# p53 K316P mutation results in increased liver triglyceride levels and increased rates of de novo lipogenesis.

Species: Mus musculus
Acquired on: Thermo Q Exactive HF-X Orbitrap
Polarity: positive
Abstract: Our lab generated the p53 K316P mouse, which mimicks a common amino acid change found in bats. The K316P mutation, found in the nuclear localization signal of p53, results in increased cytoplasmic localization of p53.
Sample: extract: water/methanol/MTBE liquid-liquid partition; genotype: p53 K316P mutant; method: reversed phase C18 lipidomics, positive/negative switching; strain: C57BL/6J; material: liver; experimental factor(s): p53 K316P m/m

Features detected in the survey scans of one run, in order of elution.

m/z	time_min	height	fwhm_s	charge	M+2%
606.296	2.34	4.9e5	11	1	-
392.314	2.34	4.8e5	31	-	-
786.599	2.34	3.9e5	47	-	-
398.327	2.36	2.5e6	16	1	-
854.584	2.36	1.1e6	25	1	-
810.558	2.39	2.5e6	17	1	14
468.309	2.39	1.7e6	19	1	-
308.295	2.39	8.3e5	22	-	-
258.279	2.39	4.2e5	27	-	-
356.233	2.41	1.7e6	19	1	34
322.272	2.41	1.1e6	23	-	-
341.305	2.41	1.1e6	31	-	-
332.256	2.41	9.8e5	31	-	-
334.251	2.41	8.4e5	19	1	-
316.240	2.41	8.0e5	20	1	-
603.472	2.41	5.5e5	47	1	-
639.494	2.41	4.0e5	50	1	-
766.531	2.43	3.0e6	26	1	13
385.274	2.43	1.7e6	19	1	-
253.253	2.43	1.1e6	28	-	-
299.258	2.43	7.8e5	27	1	-
226.217	2.43	6.9e5	19	-	-
506.344	2.43	6.7e5	25	-	-
548.274	2.43	4.6e5	18	-	-
298.274	2.45	7.8e6	26	1	-
448.342	2.45	2.7e6	19	1	-
526.293	2.45	2.5e6	19	1	6
526.329	2.45	1.1e6	19	1	-
680.489	2.45	7.5e5	25	-	-
650.495	2.45	6.1e5	20	-	-
636.460	2.45	6.0e5	22	-	-
526.433	2.45	4.7e5	28	-	-
621.483	2.45	3.9e5	50	-	-
489.366	2.48	1.1e7	26	1	4
425.215	2.48	7.3e6	18	1	3
566.322	2.48	6.3e6	17	1	-
722.505	2.48	4.3e6	23	1	-
582.296	2.48	1.4e6	15	1	-
441.189	2.48	1.3e6	18	1	-
403.233	2.48	1.1e6	19	1	-
507.248	2.48	8.9e5	12	1	-
661.479	2.48	7.6e5	39	1	-
399.395	2.48	4.9e5	22	-	-
218.706	2.48	4.3e5	29	-	-
1087.673	2.48	4.0e5	15	1	-
505.340	2.50	2.0e6	26	-	-
1063.673	2.50	7.7e5	12	1	-
477.367	2.50	5.3e5	23	-	-
649.513	2.50	5.2e5	25	-	-
334.272	2.50	4.6e5	35	-	-
494.324	2.53	1.9e7	19	1	5
678.479	2.53	5.1e6	23	1	-
281.248	2.53	1.4e6	25	1	-
516.307	2.53	7.9e5	18	-	-
342.311	2.53	5.6e5	29	-	-
394.329	2.53	5.6e5	22	-	-
617.426	2.53	4.9e5	18	-	-
501.366	2.53	4.5e5	31	-	-
276.232	2.53	4.4e5	26	-	-
424.342	2.55	6.8e6	16	1	4
442.368	2.55	7.0e5	11	1	-
511.422	2.55	5.3e5	18	-	-
554.489	2.55	4.3e5	31	-	-
542.322	2.57	1.0e7	14	1	-
634.453	2.57	5.3e6	23	1	-
558.296	2.57	2.3e6	12	1	10
502.329	2.57	1.7e6	18	1	-
483.249	2.57	1.2e6	16	1	-
339.301	2.57	7.6e5	22	1	-
1039.673	2.57	6.1e5	10	1	-
573.400	2.57	5.4e5	22	-	-
442.353	2.57	5.4e5	17	-	-
574.259	2.57	4.9e5	11	1	-
568.505	2.57	4.9e5	26	1	-
519.357	2.57	4.8e5	30	-	-
642.247	2.57	4.8e5	15	1	-
570.356	2.59	3.2e6	17	1	6
502.293	2.59	2.8e6	17	1	7
324.290	2.59	1.3e6	24	-	-
645.483	2.59	1.1e6	35	-	-
347.275	2.59	6.1e5	22	-	-
590.426	2.62	4.9e6	22	1	9
503.382	2.62	3.3e6	28	1	-
361.274	2.62	1.9e6	19	1	-
348.287	2.62	1.8e6	22	1	-
307.263	2.62	9.8e5	24	-	-
524.275	2.62	4.8e5	19	-	-
302.246	2.62	4.2e5	23	-	-
540.447	2.62	4.1e5	55	-	-
366.337	2.64	4.6e5	15	-	-
385.379	2.64	4.5e5	31	-	-
546.400	2.66	3.8e6	22	1	7
346.272	2.66	2.8e6	23	-	-
502.374	2.68	2.3e6	20	-	-
529.374	2.68	5.5e5	22	-	-
452.277	2.68	3.8e5	18	-	-
478.293	2.73	7.4e5	13	1	-
337.274	2.73	6.7e5	22	1	-
485.347	2.73	5.1e5	19	-	-
441.321	2.75	4.1e5	23	-	-
458.348	2.77	1.0e6	22	1	-
491.383	2.77	6.5e5	30	-	-
450.358	2.81	7.6e5	21	1	-
463.303	2.81	4.0e5	20	-	-
419.277	2.84	6.7e5	19	1	-
546.356	2.86	1.4e7	20	1	6
482.325	2.86	1.6e6	20	1	-
282.279	2.88	3.2e6	43	1	-
508.341	2.97	8.9e5	21	1	-
278.248	2.99	2.2e6	23	1	-
261.222	2.99	1.3e6	25	1	-
365.194	3.08	7.0e5	17	1	-
531.275	3.14	5.2e5	20	-	-
400.342	3.16	1.1e7	16	1	3
517.398	3.16	1.4e6	31	1	-
476.373	3.16	7.9e5	18	-	-
341.269	3.16	4.4e5	12	-	-
572.372	3.19	1.8e6	11	1	-
629.486	3.19	1.2e6	47	-	-
270.316	3.19	4.2e5	14	-	-
576.506	3.21	7.2e5	28	-	-
914.544	3.21	6.6e5	11	-	-
627.471	3.21	6.1e5	17	1	-
649.512	3.21	5.4e5	30	-	-
707.519	3.21	5.1e5	15	-	-
605.486	3.21	5.1e5	8	-	-
284.295	3.21	5.1e5	8	-	-
652.512	3.21	5.0e5	5	-	-
674.508	3.21	4.7e5	7	-	-
378.337	3.21	4.4e5	12	-	-
241.236	3.21	4.1e5	13	-	-
864.531	3.23	2.5e6	10	1	21
228.232	3.25	1.7e7	13	1	-
1933.889	3.25	7.7e5	10	-	-
972.622	3.25	5.5e5	14	-	-
606.471	3.25	5.1e5	13	-	-
608.219	3.25	5.0e5	7	-	-
676.417	3.25	4.8e5	12	-	-
641.510	3.28	1.2e6	28	-	-
682.343	3.28	1.2e6	12	-	-
1276.613	3.28	7.8e5	10	-	-
1928.933	3.28	7.4e5	5	-	-
512.416	3.28	5.6e5	271	-	-
283.263	3.28	3.9e5	15	-	-
426.358	3.30	1.7e7	15	1	4
898.785	3.30	6.8e5	11	-	-
1204.859	3.30	5.0e5	11	-	-
449.373	3.30	4.3e5	12	-	-
218.708	3.32	1.2e6	23	-	-
429.288	3.32	5.5e5	33	-	-
900.799	3.32	5.3e5	25	-	-
319.300	3.32	4.6e5	19	-	-
376.319	3.35	2.4e6	23	1	-
560.311	3.35	1.5e6	18	-	-
336.326	3.35	1.2e6	23	-	-
663.245	3.35	6.1e5	20	-	-
524.361	3.37	6.1e6	21	-	-
544.337	3.37	5.2e6	22	1	-
352.321	3.37	3.0e6	21	1	-
596.264	3.37	1.1e6	18	-	-
664.496	3.37	1.0e6	40	-	-
580.360	3.37	9.9e5	17	-	-
485.264	3.37	9.0e5	21	-	-
365.278	3.37	5.6e5	23	-	-
492.308	3.37	5.1e5	18	-	-
644.494	3.37	4.5e5	5	-	-
502.348	3.39	1.1e6	14	-	-
258.110	3.39	9.0e5	19	-	-
375.306	3.39	8.3e5	25	-	-
550.259	3.39	7.6e5	17	-	-
567.355	3.39	6.8e5	18	-	-
478.329	3.42	1.7e7	18	1	5
534.296	3.42	1.1e7	14	1	9
459.248	3.42	1.0e7	17	1	-
1013.654	3.42	7.3e6	7	1	12
1017.687	3.42	5.4e6	11	1	23
1154.620	3.42	3.8e6	10	1	27
1024.731	3.42	3.2e6	11	1	-
1132.638	3.42	1.4e6	8	1	-
1045.591	3.42	1.4e6	8	-	-
1039.669	3.42	1.1e6	8	-	-
580.293	3.42	1.0e6	15	-	-
595.258	3.42	8.0e5	15	-	-
964.715	3.42	5.1e5	15	-	-
658.509	3.42	5.0e5	35	-	-
274.274	3.42	3.9e5	89	-	-
254.248	3.44	1.9e7	17	1	-
313.274	3.44	2.3e6	21	-	-
507.488	3.44	2.1e6	10	1	-
335.294	3.44	2.1e6	21	1	-
618.246	3.44	1.7e6	18	-	-
368.352	3.44	1.4e6	11	-	-
594.376	3.44	1.1e6	17	-	-
286.310	3.44	8.2e5	14	-	-
309.279	3.44	5.3e5	25	-	-
890.545	3.46	1.7e7	14	1	17
374.303	3.46	3.8e6	25	-	-
337.023	3.46	2.1e6	11	-	-
237.221	3.46	1.3e6	10	-	-
972.480	3.46	8.6e5	5	2	-
